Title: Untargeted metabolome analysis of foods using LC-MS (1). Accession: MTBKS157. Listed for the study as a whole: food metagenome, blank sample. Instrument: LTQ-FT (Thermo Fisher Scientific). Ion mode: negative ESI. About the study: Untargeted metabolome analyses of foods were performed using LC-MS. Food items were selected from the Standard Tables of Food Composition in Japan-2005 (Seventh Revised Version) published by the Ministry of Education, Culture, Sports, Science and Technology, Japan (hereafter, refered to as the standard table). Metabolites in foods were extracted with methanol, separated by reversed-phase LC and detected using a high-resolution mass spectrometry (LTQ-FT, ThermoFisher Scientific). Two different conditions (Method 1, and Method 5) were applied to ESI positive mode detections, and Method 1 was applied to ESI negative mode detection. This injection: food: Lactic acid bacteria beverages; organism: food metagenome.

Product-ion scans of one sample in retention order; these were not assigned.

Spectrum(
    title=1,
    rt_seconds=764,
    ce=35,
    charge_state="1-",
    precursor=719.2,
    peakList=[
    (231.9, 10),
    (285.9, 7),
    (316.3, 11),
    (334.0, 21),
    (341.5, 34),
    (359.0, 7),
    (376.2, 33),
    (377.1, 10),
    (412.2, 22),
    (436.1, 100),
    (437.1, 28),
    (454.1, 9),
    (466.3, 11),
    (467.2, 10),
    (478.0, 9),
    (484.3, 13),
    (485.0, 10),
    (520.2, 8),
    (537.2, 7),
    (538.5, 18),
    (540.6, 10),
    (556.2, 71),
    (557.2, 13),
    (559.4, 6),
    (573.8, 13),
    (575.2, 19),
    (610.1, 22),
    (611.1, 7),
    (628.1, 17),
    (629.0, 10),
    (632.2, 15),
    (657.9, 40),
    (659.1, 29),
    (674.6, 28),
    (700.2, 17),
    (701.0, 9)
]
)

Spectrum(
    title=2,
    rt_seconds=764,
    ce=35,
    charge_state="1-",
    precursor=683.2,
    peakList=[
    (341.1, 100)
]
)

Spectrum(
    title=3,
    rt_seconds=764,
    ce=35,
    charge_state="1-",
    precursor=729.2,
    peakList=[
    (386.0, 70),
    (387.5, 48),
    (388.2, 89),
    (475.1, 35),
    (508.0, 61),
    (551.1, 100),
    (648.2, 43),
    (709.3, 100)
]
)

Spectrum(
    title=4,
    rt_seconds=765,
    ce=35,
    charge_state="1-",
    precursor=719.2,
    peakList=[
    (251.0, 8),
    (304.9, 5),
    (334.3, 9),
    (341.3, 12),
    (376.0, 21),
    (377.1, 23),
    (394.1, 43),
    (436.3, 87),
    (437.2, 10),
    (454.2, 24),
    (466.2, 29),
    (479.6, 14),
    (483.0, 9),
    (484.0, 18),
    (485.2, 17),
    (496.5, 14),
    (514.4, 11),
    (538.2, 42),
    (539.2, 31),
    (540.1, 7),
    (541.4, 22),
    (556.1, 49),
    (557.0, 26),
    (557.7, 5),
    (574.2, 28),
    (588.7, 12),
    (592.4, 8),
    (598.1, 9),
    (611.3, 5),
    (628.2, 8),
    (629.1, 12),
    (651.0, 23),
    (658.1, 100),
    (659.5, 13),
    (700.0, 15),
    (701.4, 9)
]
)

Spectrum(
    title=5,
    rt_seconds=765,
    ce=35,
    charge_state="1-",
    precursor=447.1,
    peakList=[
    (130.7, 6),
    (139.0, 5),
    (161.0, 69),
    (177.2, 3),
    (178.9, 43),
    (232.6, 4),
    (233.2, 4),
    (250.5, 10),
    (251.1, 5),
    (267.2, 4),
    (323.0, 7),
    (341.1, 100),
    (400.6, 3),
    (429.2, 3)
]
)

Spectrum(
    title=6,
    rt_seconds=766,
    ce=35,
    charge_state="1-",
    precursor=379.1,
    peakList=[
    (161.0, 12),
    (162.0, 2),
    (178.9, 9),
    (215.1, 4),
    (216.1, 4),
    (217.1, 9),
    (341.2, 100),
    (342.1, 54),
    (343.2, 12)
]
)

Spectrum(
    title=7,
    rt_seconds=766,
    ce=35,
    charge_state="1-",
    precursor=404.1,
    peakList=[
    (161.2, 24),
    (168.0, 48),
    (179.1, 23),
    (315.9, 34),
    (323.1, 25),
    (359.1, 100)
]
)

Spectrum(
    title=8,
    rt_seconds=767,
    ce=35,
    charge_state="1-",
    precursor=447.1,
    peakList=[
    (131.2, 8),
    (143.2, 17),
    (160.9, 58),
    (179.0, 29),
    (221.5, 5),
    (232.7, 12),
    (251.0, 8),
    (285.2, 4),
    (305.1, 5),
    (341.2, 100),
    (429.2, 10)
]
)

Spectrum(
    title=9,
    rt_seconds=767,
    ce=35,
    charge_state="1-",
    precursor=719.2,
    peakList=[
    (308.2, 3),
    (376.1, 18),
    (377.1, 18),
    (394.2, 15),
    (395.2, 21),
    (412.3, 8),
    (436.2, 91),
    (437.0, 14),
    (454.2, 8),
    (484.0, 12),
    (490.3, 5),
    (496.4, 7),
    (508.2, 5),
    (520.2, 6),
    (522.9, 3),
    (538.3, 12),
    (539.4, 12),
    (541.0, 5),
    (547.5, 4),
    (556.1, 28),
    (557.3, 14),
    (574.2, 17),
    (575.2, 7),
    (587.2, 5),
    (598.1, 7),
    (599.4, 11),
    (609.8, 4),
    (628.2, 29),
    (629.0, 5),
    (630.2, 7),
    (640.1, 7),
    (658.2, 100),
    (659.2, 47),
    (688.4, 3),
    (700.1, 16),
    (701.3, 13)
]
)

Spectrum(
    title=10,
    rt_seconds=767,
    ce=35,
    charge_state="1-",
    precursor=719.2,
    peakList=[
    (290.3, 34),
    (341.5, 22),
    (353.2, 10),
    (379.2, 100),
    (383.4, 20),
    (396.1, 16),
    (417.4, 10),
    (437.2, 37),
    (439.1, 46),
    (450.2, 26),
    (516.4, 47),
    (554.0, 29),
    (557.1, 23),
    (558.2, 20),
    (559.2, 13),
    (629.9, 38),
    (631.6, 7),
    (661.2, 16),
    (703.1, 36),
    (703.7, 11)
]
)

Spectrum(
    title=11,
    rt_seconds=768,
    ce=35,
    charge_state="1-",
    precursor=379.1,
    peakList=[
    (161.0, 9),
    (162.1, 2),
    (179.0, 10),
    (215.1, 2),
    (216.2, 2),
    (217.1, 10),
    (341.2, 100),
    (342.1, 47),
    (343.2, 10)
]
)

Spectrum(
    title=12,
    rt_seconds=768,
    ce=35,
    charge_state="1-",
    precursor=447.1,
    peakList=[
    (143.1, 3),
    (161.0, 51),
    (179.0, 63),
    (215.4, 2),
    (233.0, 4),
    (250.9, 10),
    (341.1, 100),
    (342.1, 3),
    (409.2, 2),
    (428.8, 3)
]
)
